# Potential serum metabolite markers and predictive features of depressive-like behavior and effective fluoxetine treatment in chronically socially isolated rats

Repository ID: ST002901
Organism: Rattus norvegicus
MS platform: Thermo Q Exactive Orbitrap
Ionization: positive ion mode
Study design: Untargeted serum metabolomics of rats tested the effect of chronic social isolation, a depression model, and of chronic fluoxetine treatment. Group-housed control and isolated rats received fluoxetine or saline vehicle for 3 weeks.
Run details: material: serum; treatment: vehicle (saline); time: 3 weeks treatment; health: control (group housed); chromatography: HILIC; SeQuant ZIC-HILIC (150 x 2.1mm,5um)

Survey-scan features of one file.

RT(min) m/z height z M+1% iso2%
6.52 755.3690 4.3e5 - - -
6.52 158.1536 4.3e5 - - -
6.52 220.0518 3.3e5 1 18 32
6.52 185.0593 2.6e5 - - -
6.52 256.1003 2.4e5 - - -
6.52 516.2975 2.1e5 - - -
6.52 753.3519 1.3e5 - - -
6.52 203.0253 8.5e4 - - -
6.52 83.0810 6.9e4 - - -
6.52 157.0643 6.4e4 - - -
6.52 328.3200 5.8e4 - - -
6.52 367.3388 5.5e4 - - -
6.52 139.0538 4.6e4 - - -
6.52 83.0439 4.3e4 - - -
6.52 93.0446 3.6e4 - - -
6.57 102.0660 1.1e6 - - -
6.57 242.1742 1.1e6 - - -
6.57 658.2034 6.9e5 1 33 -
6.57 358.1847 4.9e5 - - -
6.57 436.1588 4.2e5 - - -
6.57 64.0159 3.7e5 - - -
6.57 128.0703 2.1e5 - - -
6.57 97.0758 1.3e5 - - -
6.57 172.1327 1.2e5 - - -
6.57 240.1103 1.0e5 - - -
6.57 172.0964 9.1e4 - - -
6.57 175.0305 8.7e4 - - -
6.57 144.0566 8.3e4 - - -
6.57 79.0415 7.0e4 - - -
6.57 111.0551 6.2e4 - - -
6.57 147.9834 4.1e4 - - -
6.57 105.0446 4.0e4 - - -
6.62 132.1017 1.5e6 - - -
6.62 179.0255 1.4e6 1 16 30
6.62 181.0411 1.3e6 1 9 32
6.62 116.0619 1.2e6 1 13 -
6.62 128.0618 1.2e6 1 15 11
6.62 152.0259 8.0e5 - - -
6.62 60.0186 7.1e5 - - -
6.62 170.0723 6.7e5 1 14 -
6.62 110.0198 6.1e5 - - -
6.62 182.0961 5.3e5 1 14 -
6.62 242.0622 5.2e5 - - -
6.62 204.0572 5.1e5 - - -
6.62 162.0227 5.0e5 - - -
6.62 242.0651 4.2e5 - - -
6.62 149.0150 3.5e5 - - -
6.62 169.0644 2.7e5 - - -
6.62 60.5178 2.5e5 - - -
6.62 154.0229 2.0e5 - - -
6.62 206.0542 2.0e5 - - -
6.62 156.0806 1.9e5 - - -
6.62 170.1172 1.8e5 - - -
6.62 194.0729 1.7e5 - - -
6.62 312.2161 1.6e5 - - -
6.62 167.0255 1.5e5 - - -
6.62 140.0259 1.3e5 - - -
6.62 131.0853 1.2e5 - - -
6.62 312.1102 1.2e5 - - -
6.62 60.2694 1.1e5 - - -
6.62 190.0414 1.1e5 - - -
6.62 111.0439 1.0e5 - - -
6.62 137.0140 8.4e4 - - -
6.62 242.0550 8.1e4 - - -
6.62 106.0650 7.7e4 - - -
6.62 77.0376 7.6e4 - - -
6.62 127.0537 7.0e4 - - -
6.62 110.5215 6.6e4 - - -
6.62 169.0593 6.0e4 - - -
6.62 101.0373 5.7e4 - - -
6.62 131.0487 4.9e4 - - -
6.62 131.1622 4.1e4 - - -
6.62 103.0539 3.8e4 - - -
6.68 240.0655 1.6e6 - - -
6.68 240.0910 1.3e6 - - -
6.68 241.0759 1.2e6 - - -
6.68 463.1653 1.2e6 - - -
6.68 117.0697 1.0e6 1 11 -
6.68 84.0806 8.4e5 - - -
6.68 224.0947 5.6e5 - - -
6.68 166.0530 4.6e5 - - -
6.68 243.0731 4.4e5 - - -
6.68 465.1618 4.3e5 - - -
6.68 200.1642 4.3e5 1 10 -
6.68 246.0673 4.2e5 - - -
6.68 456.3305 3.8e5 - - -
6.68 213.1228 3.4e5 - - -
6.68 188.1277 3.0e5 - - -
6.68 240.1052 2.6e5 - - -
6.68 83.0673 1.9e5 - - -
6.68 381.0287 1.8e5 - - -
6.68 264.0776 1.7e5 - - -
6.68 167.0619 1.6e5 - - -
6.68 489.7958 1.4e5 - - -
6.68 164.0198 1.4e5 - - -
6.68 227.0838 1.4e5 - - -
6.68 248.0642 1.2e5 - - -
6.68 340.0025 9.7e4 - - -
6.68 152.0617 8.7e4 - - -
6.68 187.0306 8.3e4 - - -
